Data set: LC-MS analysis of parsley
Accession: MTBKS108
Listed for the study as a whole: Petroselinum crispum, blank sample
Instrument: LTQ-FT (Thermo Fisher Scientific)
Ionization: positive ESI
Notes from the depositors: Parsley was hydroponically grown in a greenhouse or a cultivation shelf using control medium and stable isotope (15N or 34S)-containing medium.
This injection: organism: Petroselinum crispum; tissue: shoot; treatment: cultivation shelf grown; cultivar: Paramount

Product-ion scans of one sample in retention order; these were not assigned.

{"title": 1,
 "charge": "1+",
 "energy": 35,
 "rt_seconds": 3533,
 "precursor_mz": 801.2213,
 "peaks": {"286.115": 86, "301.129": 999}}

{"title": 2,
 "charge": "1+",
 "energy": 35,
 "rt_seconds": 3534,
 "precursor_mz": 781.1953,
 "peaks": {"245.089": 30, "271.152": 754, "433.053": 63, "519.223": 999, "533.264": 62, "694.805": 38, "762.492": 43, "763.342": 43}}

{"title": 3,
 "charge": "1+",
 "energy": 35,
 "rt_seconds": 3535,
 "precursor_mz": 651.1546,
 "peaks": {"271.069": 999, "433.157": 46, "475.178": 41, "519.144": 639, "565.269": 61}}

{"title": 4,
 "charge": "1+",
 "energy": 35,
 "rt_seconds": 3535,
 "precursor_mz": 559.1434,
 "peaks": {"271.281": 229, "300.003": 102, "301.099": 131, "311.294": 100, "315.297": 98, "357.813": 99, "385.269": 211, "396.426": 104, "417.338": 121, "420.809": 127, "421.490": 194, "438.514": 128, "451.293": 144, "513.946": 113, "527.195": 93, "540.495": 999, "541.360": 843, "543.512": 146}}

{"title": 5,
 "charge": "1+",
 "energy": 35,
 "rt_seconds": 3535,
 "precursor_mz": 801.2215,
 "peaks": {"286.125": 93, "301.110": 999}}

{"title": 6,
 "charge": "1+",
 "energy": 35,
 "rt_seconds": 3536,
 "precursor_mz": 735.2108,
 "peaks": {"271.088": 999, "487.200": 75, "519.211": 370}}

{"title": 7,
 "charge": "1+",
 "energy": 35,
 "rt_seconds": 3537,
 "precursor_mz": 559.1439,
 "peaks": {"310.348": 106, "329.166": 77, "394.738": 135, "397.109": 173, "437.318": 139, "458.478": 123, "477.953": 139, "497.080": 91, "499.381": 152, "514.690": 165, "518.158": 106, "522.943": 130, "531.431": 197, "537.297": 141, "540.636": 535, "541.409": 999, "542.741": 235, "550.402": 184}}

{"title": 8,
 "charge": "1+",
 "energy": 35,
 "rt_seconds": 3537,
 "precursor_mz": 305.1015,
 "peaks": {"202.978": 999}}

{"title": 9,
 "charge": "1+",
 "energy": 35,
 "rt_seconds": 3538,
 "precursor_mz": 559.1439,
 "peaks": {"223.152": 123, "283.103": 119, "326.678": 133, "335.049": 131, "339.197": 145, "377.252": 303, "383.325": 135, "386.465": 140, "395.303": 129, "433.362": 149, "473.579": 155, "497.593": 210, "519.811": 180, "522.489": 346, "523.340": 145, "531.248": 158, "540.429": 964, "541.247": 999}}

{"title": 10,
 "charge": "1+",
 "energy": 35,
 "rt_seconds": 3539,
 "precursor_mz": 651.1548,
 "peaks": {"271.076": 999, "433.126": 57, "519.113": 572, "565.204": 44}}

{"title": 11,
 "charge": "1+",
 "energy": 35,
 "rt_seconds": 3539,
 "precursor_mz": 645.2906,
 "peaks": {"448.257": 38, "490.236": 51, "492.304": 67, "522.235": 316, "523.297": 98, "613.208": 999}}

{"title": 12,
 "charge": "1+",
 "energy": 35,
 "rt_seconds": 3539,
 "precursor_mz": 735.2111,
 "peaks": {"271.096": 999, "272.111": 168, "487.253": 89, "519.116": 339, "520.138": 98}}
